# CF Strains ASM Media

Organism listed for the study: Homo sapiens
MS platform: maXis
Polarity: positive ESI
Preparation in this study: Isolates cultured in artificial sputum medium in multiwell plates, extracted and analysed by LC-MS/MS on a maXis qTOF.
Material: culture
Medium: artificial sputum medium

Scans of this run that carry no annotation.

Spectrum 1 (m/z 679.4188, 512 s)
mass_to_charge = np.array([83.0442,123.1176,141.0645,144.0646,184.0713,235.8365,239.0957,264.2654,268.2623,269.1225,299.2479,321.2326,322.1979,323.1915,325.2144,325.2793,346.2380,349.1329,351.2519,353.2638,379.2755,380.2852,480.9656,495.2595,536.5607,537.4883,538.4955,551.3288,552.3234,565.5274,607.3828,608.4037,663.4748,664.4400,677.3951,679.4141])
rel = np.array([107,115,140,129,187,119,115,191,113,117,103,117,103,210,195,109,132,134,103,407,191,125,109,226,111,302,203,419,364,109,310,197,160,136,195,999])

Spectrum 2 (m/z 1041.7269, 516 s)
mass_to_charge = np.array([165.9260,222.1012,248.9172,329.1011,349.2858,371.1580,376.3306,379.2748,381.3488,382.1916,382.3704,535.5353,541.4398,543.4954,554.5247,568.4433,569.4105,645.5798,674.2460,683.4546,684.5671,685.4380,685.8940,686.4368,686.6052,687.4398,689.4421,704.4510,714.5445,753.5933,758.5399,843.5197,855.5186,861.3836,911.4716,972.5724])
rel = np.array([79,101,107,87,109,133,93,77,79,75,136,81,77,121,79,89,81,85,87,77,103,999,91,445,83,121,83,119,105,129,107,91,91,87,77,79])

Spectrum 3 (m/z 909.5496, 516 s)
mass_to_charge = np.array([124.0871,164.9570,196.8667,247.1640,248.1702,250.1827,264.2730,283.0137,291.0694,292.2100,312.2650,325.2701,337.2688,379.2826,394.1205,429.1520,437.2570,441.3401,549.0334,551.1874,553.0324,553.2594,553.8835,554.2591,555.2651,557.3462,564.5164,570.5258,577.5287,615.5077,622.0248,629.5485,631.6251,648.6593,688.4370,726.5556])
rel = np.array([191,131,147,120,116,156,214,218,154,111,125,136,120,118,113,113,129,113,120,127,118,999,158,763,140,113,116,122,131,122,118,151,185,127,113,113])

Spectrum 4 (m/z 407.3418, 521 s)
mass_to_charge = np.array([93.0684,111.0652,149.0337,152.0483,172.9950,182.0870,183.0891,194.9515,195.0867,196.1042,229.1954,247.0293,260.1749,265.1685,271.0828,293.2026,295.2211,373.6816,387.2245,391.2050,405.3431,407.3435])
rel = np.array([155,130,102,151,98,374,81,94,208,108,68,113,70,128,68,94,66,85,100,64,91,999])

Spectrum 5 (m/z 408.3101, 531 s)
mass_to_charge = np.array([97.0275,107.0896,141.1307,149.9938,164.1026,166.0487,172.9950,182.0851,183.0918,192.1390,193.1433,195.0930,206.1573,215.0565,215.0856,219.2041,222.1808,250.1755,251.1800,255.0891,264.2661,266.1794,293.1958,307.2092,314.2875,320.2358,322.3059,360.1836,406.3483,406.7130])
rel = np.array([422,540,422,333,385,385,533,999,237,252,400,303,429,281,326,392,355,400,296,422,200,281,296,340,422,244,429,237,303,192])

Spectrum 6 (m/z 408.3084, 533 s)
mass_to_charge = np.array([107.0875,108.0400,109.0507,147.0866,155.9185,178.0567,188.1508,195.0875,207.1146,215.0273,248.1615,250.1804,281.0236,295.2552,330.9133,337.1950,349.1849,364.1784,373.2053,406.1840])
rel = np.array([342,913,785,585,913,542,500,728,885,856,970,999,514,885,671,414,471,457,642,756])

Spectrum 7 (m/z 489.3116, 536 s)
mass_to_charge = np.array([101.0551,111.0274,141.9821,149.0968,178.1177,200.0525,202.0424,203.0863,209.1593,214.1130,218.1429,235.1318,249.0140,251.0445,267.0248,268.0247,281.2369,303.0701,317.3007,323.0856,324.0846,324.1320,326.2686,341.2038,367.1395,379.1476,380.1471,400.7019,419.2476,444.3218,447.2808,447.6676,473.2975,487.3252,487.3613,489.3127])
rel = np.array([79,89,51,79,77,75,65,59,59,103,70,73,65,51,479,109,60,54,64,350,84,69,59,59,51,114,121,68,52,51,63,60,73,82,126,999])

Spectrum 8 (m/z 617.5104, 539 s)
mass_to_charge = np.array([97.1059,111.0840,125.9928,129.0547,137.0655,157.0823,198.2376,201.1055,205.9291,215.1732,227.2345,252.2610,263.9561,264.2630,285.1978,291.9356,302.2161,302.2610,331.9562,345.1405,351.9587,381.1736,393.9713,415.9700,455.9802,464.4566,469.3480,477.9891,478.0866,520.0082,540.0042,550.4308,577.1754,579.5389,615.5878,617.5112])
rel = np.array([207,187,187,184,224,180,184,180,177,241,194,187,177,227,194,177,180,210,177,177,371,200,200,241,217,274,184,678,421,197,959,197,200,180,441,999])

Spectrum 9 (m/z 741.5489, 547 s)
mass_to_charge = np.array([84.0800,85.0654,109.0985,138.9735,153.1337,164.0075,184.0714,221.1362,231.2072,241.0640,247.0715,263.2325,267.2671,306.2520,306.2775,308.2939,311.1485,381.2962,556.5058,558.4823,559.4912,599.4973,601.5133,603.5319,604.5396,604.6855,627.5144,654.2446,682.4695,682.5265,683.4840,685.4298,707.5680,726.1101,727.5673,741.5413])
rel = np.array([158,130,169,130,134,143,347,145,124,147,154,154,119,121,173,121,152,204,132,321,195,217,160,999,323,119,171,124,303,117,184,158,154,121,121,405])

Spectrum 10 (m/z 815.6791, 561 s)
mass_to_charge = np.array([65.0966,111.1155,151.0914,184.0744,222.1127,236.9950,252.2726,253.2742,264.2672,265.2796,279.2903,282.3115,283.0200,386.3060,434.3434,464.2682,516.5012,518.7897,563.5042,604.6025,616.6010,617.6022,617.6718,618.6089,634.6089,635.6208,648.6180,671.5226,688.6135,744.5503,756.5504,767.3790,796.6695,797.4982,797.6554,798.6691])
rel = np.array([103,98,107,514,107,94,147,138,999,202,94,106,100,91,92,86,89,85,112,156,207,164,91,252,168,107,92,94,103,88,134,91,122,127,287,112])

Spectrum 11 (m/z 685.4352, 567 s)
mass_to_charge = np.array([87.0422,97.1040,105.0689,115.0749,133.0885,184.0762,186.1196,189.1338,217.0874,219.2131,255.1545,258.2420,262.1700,277.2311,281.0971,335.2015,368.1422,380.7664,496.2753,496.3408,497.2744,497.4264,518.4955,542.4897,551.3269,552.3297,564.3836,608.3912,609.4041,610.4116,625.4448,642.9403,679.4790,683.4539,683.5025,685.4354])
rel = np.array([31,20,20,15,19,16,17,15,15,14,17,15,15,18,16,16,15,16,34,15,23,15,16,15,17,45,16,24,31,17,20,15,20,24,15,999])

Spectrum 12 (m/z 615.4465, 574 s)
mass_to_charge = np.array([100.1162,101.0719,107.0855,109.1005,115.0855,119.0855,121.1063,126.0620,133.0885,134.1029,157.0973,200.1538,203.1290,208.7773,235.1960,289.1020,293.2878,313.2982,319.2798,325.2714,337.2828,340.2830,341.2885,371.1768,390.3407,403.2170,481.4019,503.3938,504.3353,600.4841,612.0990,612.5367,612.8763,613.3256,613.5484,615.4435])
rel = np.array([179,137,197,137,313,150,150,163,150,160,132,129,137,150,132,142,145,122,135,160,116,163,137,148,127,189,122,124,132,155,140,124,142,124,135,999])

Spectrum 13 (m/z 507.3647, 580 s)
mass_to_charge = np.array([81.0671,86.0951,90.9765,95.0851,109.1067,129.0930,181.1347,195.0995,219.1746,227.8821,239.2309,245.2328,251.1267,254.1405,256.2396,259.2490,265.1360,286.1552,290.1945,305.3167,306.2482,309.2577,313.2715,314.2803,335.2157,335.2600,335.8639,341.2919,407.2983,421.3218,462.4322,463.3496,465.3907,504.2832,505.4294,507.3657])
rel = np.array([109,124,105,98,117,144,113,291,107,100,103,138,247,138,96,132,107,107,100,144,113,107,251,113,94,98,138,107,98,144,101,138,109,138,105,999])

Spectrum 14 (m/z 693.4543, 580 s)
mass_to_charge = np.array([109.1004,117.0930,147.1082,171.0942,184.0701,197.0721,200.1199,211.0974,239.2524,252.2585,255.1556,281.2068,284.2652,340.1947,361.2367,367.1318,372.8519,377.2598,384.4286,409.2601,417.3773,429.1717,435.3254,437.2042,501.4997,505.3503,505.4381,506.3520,550.4903,551.5060,596.4959,689.6220,690.6240,691.4310,691.5068,693.4490])
rel = np.array([100,120,96,134,270,92,123,117,96,105,94,99,92,102,110,96,104,92,92,139,92,107,99,128,94,198,97,138,157,210,97,96,115,157,782,999])

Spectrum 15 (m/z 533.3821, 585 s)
mass_to_charge = np.array([100.0763,112.0372,154.0969,165.1329,191.1043,195.0979,208.0912,211.0524,221.1124,229.1472,242.2783,244.1415,251.1233,251.1453,254.1469,264.2730,265.2785,291.1536,312.3065,315.1267,339.3594,361.2746,362.1615,369.9864,378.3533,401.0442,417.3686,418.2251,420.2372,482.3223,495.2958,496.3094,531.2510,531.3060,531.4034,533.3839])
rel = np.array([101,127,122,108,116,169,99,112,112,112,99,97,95,108,110,116,99,131,127,122,110,152,108,108,106,112,97,123,97,99,154,103,179,135,167,999])

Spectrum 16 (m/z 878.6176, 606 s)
mass_to_charge = np.array([131.0313,138.9196,146.9854,184.0803,189.1719,195.0764,217.1019,244.1011,247.2511,255.1557,257.0963,264.2680,284.0101,290.2047,291.0689,305.9754,505.3490,506.4954,507.5193,518.1829,518.4904,519.4966,520.4982,536.5040,537.4986,538.5088,575.4950,618.5484,693.1694,694.6786,698.5486,700.5403,700.5894,858.5491,860.6007,874.7707])
rel = np.array([121,112,168,143,139,152,148,127,114,134,164,341,130,121,143,118,116,325,171,130,599,152,180,999,232,130,134,123,127,116,171,130,114,123,114,125])

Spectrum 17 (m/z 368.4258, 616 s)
mass_to_charge = np.array([83.0841,109.1005,124.0480,126.0285,159.1168,167.1083,200.2324,222.7530,227.1505,238.1346,242.0525,243.1423,318.8393,324.3279,325.1958,325.3213,350.2443,363.7764,366.3286,368.4250])
rel = np.array([78,81,52,58,67,70,65,34,36,78,54,72,69,143,54,77,52,48,50,999])

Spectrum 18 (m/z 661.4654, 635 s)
mass_to_charge = np.array([115.0855,115.9572,155.1797,175.1351,198.2404,211.2056,213.1223,231.1981,261.1570,264.2669,267.1110,282.2780,306.2345,354.3411,398.2983,405.2239,406.2281,407.2424,489.3453,490.3503,521.3235,551.3243,552.3446,555.3058,578.4196,591.4944,592.4998,603.2686,603.5029,607.3801,608.4037,622.5063,653.4565,658.4810,659.5176,661.4625])
rel = np.array([118,125,131,134,134,125,113,140,100,265,113,225,105,100,149,136,134,105,154,174,100,182,167,102,136,127,165,109,113,280,127,129,100,209,109,999])

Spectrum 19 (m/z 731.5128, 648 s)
mass_to_charge = np.array([115.0730,116.0814,145.0972,146.0878,157.1226,164.0007,174.7854,175.1351,177.1187,181.1255,184.0737,186.0788,205.1055,206.1406,211.1015,233.1699,264.1854,273.2065,309.2229,327.2029,371.2393,470.2968,470.3442,562.3734,589.5481,590.5332,591.5140,591.5560,592.5383,617.5085,618.6226,660.5832,708.4881,721.6600,727.5480,727.9965])
rel = np.array([189,112,90,112,379,84,110,97,189,91,999,103,85,199,112,135,135,224,97,105,91,85,85,84,84,96,225,90,110,105,90,120,88,88,117,99])

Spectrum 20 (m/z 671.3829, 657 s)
mass_to_charge = np.array([70.0436,87.0477,91.0562,124.1188,128.0832,144.0813,145.0876,163.1516,191.1785,235.1410,240.1081,241.1010,262.2536,264.2647,266.2767,283.2600,312.2961,313.2981,361.0329,371.6823,414.2887,443.9910,468.3030,553.4149,571.4274,606.9996,608.2638,616.5688,618.5138,625.4842,657.3190,668.5668,669.4944,669.5868,669.6549,671.3819])
rel = np.array([64,88,75,60,75,78,57,62,74,62,58,57,58,139,59,78,58,62,58,68,58,63,65,60,64,70,64,70,65,59,59,62,80,57,80,999])

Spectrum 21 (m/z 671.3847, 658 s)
mass_to_charge = np.array([58.0596,87.0440,88.0521,95.0852,139.1142,191.0659,239.2311,260.1685,264.2652,266.2670,279.1706,283.2574,284.2620,292.3013,307.2441,312.3067,342.2365,389.2456,395.2810,407.2906,413.2757,423.8925,429.3408,430.3217,462.2188,507.2769,530.4406,561.3651,574.4775,628.6202,646.9483,666.0578,669.4143,669.5027,669.6057,671.3855])
rel = np.array([111,136,85,97,82,76,85,81,81,69,81,88,67,75,78,87,82,91,84,70,82,67,70,94,70,70,85,73,69,84,78,73,93,85,76,999])

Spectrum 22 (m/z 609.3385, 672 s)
mass_to_charge = np.array([81.0670,90.9783,95.0869,115.0883,117.0470,157.1219,173.0784,173.1307,225.1414,236.2393,247.1633,254.2354,269.8662,277.2239,282.2675,283.2618,299.3025,308.3282,309.1770,313.1991,313.2659,323.2639,324.2519,342.2397,380.3817,415.2313,435.1881,438.4453,588.4007,588.8878,606.5543,607.2778,607.4787,607.5130,607.5582,609.3407])
rel = np.array([190,126,147,169,128,121,124,147,140,133,128,121,117,162,126,155,133,119,133,166,145,185,131,124,143,124,126,128,121,140,266,126,174,147,231,999])

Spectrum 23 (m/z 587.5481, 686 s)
mass_to_charge = np.array([123.1221,198.0362,215.1470,260.1590,261.1668,276.2060,280.0183,280.2812,297.0034,311.3380,320.2253,337.0967,349.2557,352.4056,358.1682,359.2036,402.2117,418.9915,422.2326,449.3393,526.5381,541.4947,546.4323,546.9854,559.0081,561.1486,561.4595,570.3163,572.0693,583.1577,584.4786,584.5747,585.0266,585.5531,585.6133,587.5481])
rel = np.array([136,91,120,187,97,100,89,85,116,154,106,81,81,91,91,100,79,89,75,95,85,87,95,77,102,99,79,79,93,81,79,87,91,112,91,999])

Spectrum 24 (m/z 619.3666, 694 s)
mass_to_charge = np.array([125.9895,126.0151,141.0552,156.8383,181.0801,190.9615,243.9397,252.1387,262.2516,264.2712,265.2808,278.0492,282.2831,283.2675,319.2062,331.9465,333.1955,349.3559,349.9699,351.9449,379.7855,408.3745,413.9628,415.9657,429.6828,458.0401,476.0011,477.9948,531.9434,538.4551,540.0103,558.0163,587.4088,616.5031,617.5259,619.3711])
rel = np.array([218,306,234,210,214,226,230,256,390,456,364,344,394,268,222,394,218,222,234,222,237,264,260,245,264,222,452,482,241,222,999,739,302,222,291,494])

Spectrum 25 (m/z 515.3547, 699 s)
mass_to_charge = np.array([85.0251,89.0604,105.0709,145.1236,147.1204,175.0957,205.1341,213.7643,256.2629,257.2654,260.1654,269.2466,277.1649,283.2587,310.3216,311.2924,313.2806,313.3193,327.2821,340.1034,349.1777,365.1201,371.1574,411.2801,415.7914,445.2418,469.3133,476.4471,499.4723,512.3669,512.4473,512.5244,513.3257,513.4133,513.5374,515.3531])
rel = np.array([128,128,159,121,108,141,112,79,213,126,117,99,153,157,88,132,110,108,110,137,92,112,88,130,128,128,119,83,135,112,123,81,92,135,99,999])

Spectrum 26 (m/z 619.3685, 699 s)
mass_to_charge = np.array([126.1000,155.8739,181.9452,233.0365,234.9735,250.2532,255.2353,264.2691,287.9594,291.9359,333.1194,340.3528,351.9662,357.2772,360.0970,360.2517,393.9739,415.9688,423.2421,476.0289,477.9914,540.0095,541.0153,558.0227,559.0175,562.5717,572.3214,572.5497,573.3670,590.5447,604.5995,605.1451,616.4514,616.4975,617.4248,619.3673])
rel = np.array([174,208,192,217,168,177,226,629,171,275,174,189,364,171,171,186,168,391,223,186,559,999,232,296,217,177,199,205,202,183,247,263,183,232,296,803])

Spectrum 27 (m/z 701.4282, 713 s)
mass_to_charge = np.array([82.0725,87.0421,99.0806,115.0727,124.0901,184.0715,201.0406,241.2090,244.1478,253.9316,255.2320,264.2726,267.2572,269.0671,275.2124,319.2726,335.2123,335.2668,355.0749,437.1898,443.2959,467.3270,475.3107,485.8564,502.4575,525.3162,559.4356,561.4780,563.5100,576.5003,633.5062,645.3807,646.3760,669.4994,685.5546,701.4291])
rel = np.array([142,140,140,118,120,999,142,142,125,156,118,104,118,152,152,108,104,128,108,106,113,116,125,125,120,128,113,111,118,149,130,195,241,118,142,344])

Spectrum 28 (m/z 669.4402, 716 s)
mass_to_charge = np.array([89.0606,119.0864,123.0827,137.0658,171.1025,200.1233,233.1796,243.9341,253.1440,254.9564,256.1671,281.1743,300.2846,341.3039,353.2352,359.2102,395.6891,411.3373,413.2718,415.2573,474.3163,489.4263,530.3477,534.6392,545.0170,549.4858,561.3522,595.3234,608.5546,613.2466,614.1478,648.6194,650.5851,666.4390,666.5909,669.4412])
rel = np.array([80,109,94,89,88,91,103,76,71,77,102,82,71,91,69,89,71,92,74,88,177,83,94,72,83,86,92,76,76,72,79,80,79,85,74,999])

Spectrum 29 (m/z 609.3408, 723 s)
mass_to_charge = np.array([97.0610,109.1048,115.0899,142.1293,143.0740,167.0675,195.1378,221.1099,224.2095,236.1637,241.2218,261.1028,269.7462,280.2649,282.3219,300.1501,309.2863,323.2692,324.1792,341.1861,345.1336,355.3640,371.1619,428.1684,441.2316,495.2968,515.2828,544.4088,551.4162,561.2906,563.2703,591.5216,606.3879,606.4914,606.5501,609.3409])
rel = np.array([86,117,95,109,99,124,113,86,94,122,88,86,109,92,86,124,105,80,84,90,90,92,82,88,120,103,82,82,103,84,88,90,82,80,103,999])

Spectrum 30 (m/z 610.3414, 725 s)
mass_to_charge = np.array([87.0552,116.0708,123.0406,135.0000,147.1181,157.1199,166.1258,215.1618,278.2617,283.2177,305.2617,323.2757,324.2543,341.2778,341.3072,357.1385,369.2151,383.1365,385.1976,399.2404,435.2682,437.2495,442.4223,453.8936,461.3223,464.1060,482.6593,542.4253,544.1768,566.0003,588.3879,593.4084,607.4854,608.4238,608.5637,610.3442])
rel = np.array([192,292,319,192,310,242,251,196,287,246,265,296,369,242,192,192,205,274,228,269,237,255,233,196,237,233,214,201,306,219,296,210,237,205,210,999])

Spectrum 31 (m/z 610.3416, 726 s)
mass_to_charge = np.array([87.0437,111.0779,113.0665,115.0871,116.0922,117.0752,157.1248,164.1130,168.0632,177.1086,195.0711,212.1023,243.9400,268.1715,271.2631,283.2879,311.1593,311.2891,311.3242,324.2936,337.2904,354.3340,361.3469,362.8297,372.1696,381.3254,429.2878,429.3372,429.3948,475.3113,546.0284,561.3044,607.3306,607.5443,608.3216,610.3431])
rel = np.array([262,230,182,485,307,168,189,210,168,255,168,157,161,223,206,185,237,171,189,206,199,168,189,213,223,210,161,161,178,234,164,199,272,161,304,999])

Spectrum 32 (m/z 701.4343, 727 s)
mass_to_charge = np.array([103.0393,107.9658,125.0010,157.1224,179.0717,184.0740,185.0844,203.1292,226.9482,312.3353,329.2238,333.0908,339.2978,369.3681,371.0968,375.3018,434.9698,469.4291,481.4026,511.2612,513.2666,563.5345,568.3376,603.5186,621.3955,624.3920,632.9148,641.3493,646.3529,657.6209,658.5745,685.6235,696.0783,699.1865,699.6650,701.4306])
rel = np.array([138,91,115,86,115,606,195,100,90,102,79,86,79,84,79,110,90,109,81,83,110,95,90,114,126,81,90,98,86,95,114,91,83,105,83,999])

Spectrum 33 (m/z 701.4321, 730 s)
mass_to_charge = np.array([87.0459,104.1114,117.0708,152.0606,155.1426,184.0733,186.0788,189.0695,191.1127,231.1649,242.2785,246.1678,295.1427,306.1581,311.2853,313.1996,315.0387,350.3450,373.0902,411.2639,454.9694,496.5134,532.3194,533.3197,537.5330,567.3341,567.4762,576.4804,634.5052,645.3774,657.5792,698.6127,699.2981,699.4615,699.6556,701.4341])
rel = np.array([224,207,157,230,230,999,167,250,194,197,180,224,150,154,277,147,154,154,167,194,157,174,207,137,137,150,180,150,157,314,207,140,170,154,170,822])

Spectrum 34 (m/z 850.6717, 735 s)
mass_to_charge = np.array([157.1241,210.0778,215.1589,216.1602,216.1806,243.9463,283.2645,341.1787,348.9923,352.2604,375.0168,411.8652,429.0984,489.3951,517.0079,535.2915,620.5255,640.9666,723.4852,771.4657,781.6107,782.5684,784.3727,786.5032,795.5300,807.9944,815.5469,821.6552,846.5996,847.5765,848.6561,850.6716])
rel = np.array([80,81,63,93,69,63,102,66,77,93,90,62,92,69,74,84,92,68,80,74,71,108,62,87,71,62,75,75,66,68,195,999])

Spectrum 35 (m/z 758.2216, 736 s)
mass_to_charge = np.array([146.9784,155.1626,175.1301,184.0744,185.0821,194.9962,195.0989,196.8855,213.0037,221.0862,225.0427,239.0991,255.1625,281.0589,283.0399,284.7050,285.0136,299.0630,301.0593,345.9724,355.0641,356.0735,359.0295,361.0297,415.0345,416.0274,429.0912,430.0858,504.1116,505.1342,551.4995,619.5201,696.5607,697.4861,699.5018,756.6140])
rel = np.array([398,170,162,999,256,152,154,160,146,251,379,230,144,233,178,154,238,730,144,217,251,165,416,277,196,183,316,154,199,264,267,178,154,275,146,220])

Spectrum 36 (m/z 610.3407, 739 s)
mass_to_charge = np.array([115.0849,116.0709,117.0925,133.0852,192.1917,223.2017,227.1900,232.9974,247.1266,264.2684,265.2736,267.3000,282.2863,283.2599,284.2690,285.0171,296.2541,305.0882,309.3284,311.2961,312.1351,323.2587,324.2616,324.2948,331.2757,337.2892,342.2703,355.9376,371.3229,391.2451,482.8561,519.4019,526.5754,587.2557,608.5283,610.3455])
rel = np.array([208,217,280,294,244,221,203,325,267,425,312,194,190,221,262,190,185,249,185,253,208,217,262,203,203,185,221,289,231,185,212,221,253,199,235,999])

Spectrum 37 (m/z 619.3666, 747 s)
mass_to_charge = np.array([133.1011,185.1526,199.1735,200.9505,201.0717,211.0959,213.1079,229.9636,234.1849,242.2909,243.9336,263.1268,289.9467,290.0051,323.2132,332.0245,332.9488,353.9499,355.0375,363.2801,375.1935,389.1790,414.9446,415.9636,424.3552,455.9865,475.9857,477.9868,490.2964,526.4788,540.0060,558.0202,560.4895,561.3228,616.5563,619.3642])
rel = np.array([161,161,151,164,154,138,192,166,149,146,156,159,143,141,146,154,146,169,197,136,146,133,151,282,133,312,161,205,156,164,999,161,179,151,161,663])

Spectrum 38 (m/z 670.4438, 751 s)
mass_to_charge = np.array([87.0458,133.1010,148.1105,155.0286,157.1221,170.1127,197.2274,217.1429,235.1775,255.1588,260.9642,261.1794,264.2693,282.2779,289.2200,311.2956,312.2995,326.2505,331.3581,336.3559,353.1856,354.3035,359.1995,385.2164,412.4012,501.3884,513.2217,552.7509,592.3861,602.5410,605.5163,627.3198,667.3458,667.5383,667.5696,670.4439])
rel = np.array([356,314,310,314,204,231,208,287,213,291,259,222,259,213,291,236,217,213,236,222,273,213,222,305,204,264,227,194,213,208,222,208,213,268,194,999])

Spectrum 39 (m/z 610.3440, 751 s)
mass_to_charge = np.array([93.0703,115.0854,117.0880,145.0900,205.1353,226.9498,239.0881,244.1166,251.1264,264.2661,279.2435,283.2607,299.0691,306.2691,323.2773,353.1632,354.1613,355.0618,355.1234,359.8176,373.2436,419.3737,465.1892,490.0760,538.2610,543.4850,556.4725,583.6998,586.5897,595.4915,606.5521,607.4892,607.5417,607.9302,608.4645,610.3420])
rel = np.array([254,288,267,174,212,224,271,262,169,182,229,190,203,237,178,284,250,229,195,186,292,190,190,199,199,178,186,212,284,237,182,237,288,212,241,999])

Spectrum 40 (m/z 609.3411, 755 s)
mass_to_charge = np.array([89.0586,115.8375,123.0429,133.1012,137.0657,149.0509,223.0739,227.0461,239.0944,241.0890,264.2569,282.2885,283.2775,285.0051,306.2836,311.2892,326.3051,337.1883,340.3598,344.9711,355.0663,356.0732,357.0699,371.3304,381.2401,383.2066,412.2849,415.0396,439.1420,473.9949,521.3188,534.3491,575.5460,588.8896,606.4374,609.3392])
rel = np.array([115,105,107,130,150,86,105,95,247,101,97,99,165,156,88,86,90,90,101,86,113,152,111,88,115,105,90,105,99,92,95,88,92,119,119,999])
